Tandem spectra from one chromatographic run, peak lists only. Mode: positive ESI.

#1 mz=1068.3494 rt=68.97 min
#mass/charge,RelativeIntensity
147.0655,8
149.0451,63
167.0556,11
207.0335,16
221.0846,91
225.0435,100
239.0954,40
281.0514,47
285.0107,8
299.0619,41

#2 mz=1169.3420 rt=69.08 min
#mass/charge,RelativeIntensity
533.6194,44
546.4506,84
560.1892,50
563.5143,46
564.6486,33
582.7497,38
817.3785,40
1039.3177,46
1045.0439,32
1152.3481,100

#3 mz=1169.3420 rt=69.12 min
#mass/charge,RelativeIntensity
542.7309,38
593.6349,37
633.4728,40
957.6089,37
981.0249,41
1041.1562,42
1107.3906,51
1134.4640,38
1151.2109,100
1152.0157,72

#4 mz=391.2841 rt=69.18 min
#mass/charge,RelativeIntensity
113.0633,28
148.9873,99
167.0549,27
261.1049,13
279.1458,100

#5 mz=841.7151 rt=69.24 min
#mass/charge,RelativeIntensity
183.9777,100
781.7686,7
782.8401,14
783.7759,13
823.8010,40

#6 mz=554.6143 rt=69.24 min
#mass/charge,RelativeIntensity
296.3320,37
297.3353,47
298.3386,6
300.3265,4
301.3300,5
535.6022,23
536.6060,6
552.6110,7
554.6151,100

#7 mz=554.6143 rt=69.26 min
#mass/charge,RelativeIntensity
296.8799,29
297.8989,48
535.5765,14
536.2390,100

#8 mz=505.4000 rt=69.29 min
#mass/charge,RelativeIntensity
111.1210,8
123.1603,8
417.2849,9
445.4647,11
447.5483,7
463.3456,7
486.7541,11
487.6657,100
488.5380,14
497.0984,7

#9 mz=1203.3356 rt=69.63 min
#mass/charge,RelativeIntensity
281.1097,58
341.1058,53
355.1805,87
356.1604,57
429.1196,100
430.1554,54
503.1489,44
504.1133,44
650.7967,43
651.8099,59

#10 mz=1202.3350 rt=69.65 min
#mass/charge,RelativeIntensity
281.0021,35
325.1193,11
341.1240,37
355.0327,78
429.1337,100
503.1257,44
552.7333,13
650.8719,78
1184.2043,9
1185.4191,14

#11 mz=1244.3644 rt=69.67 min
#mass/charge,RelativeIntensity
552.8569,23
597.6682,12
616.6379,100
617.7051,51
641.3954,16
669.8143,20
692.9097,52
896.6116,9
1185.0946,10
1226.8729,15

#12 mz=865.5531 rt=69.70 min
#mass/charge,RelativeIntensity
340.0673,14
473.5491,67
491.5765,100
805.7836,18
806.8365,11
848.4326,10

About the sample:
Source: Homo sapiens
Mass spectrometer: LTQ Orbitrap Velos
Preparation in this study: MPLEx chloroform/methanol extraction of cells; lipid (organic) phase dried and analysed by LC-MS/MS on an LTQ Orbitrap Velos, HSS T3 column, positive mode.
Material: primary lung fibroblasts
Method: lipidomics LC-MS/MS, positive mode, HSS T3, LTQ Orbitrap Velos
Treatment: mock infection (no virus)
Time: 0 h
Dataset: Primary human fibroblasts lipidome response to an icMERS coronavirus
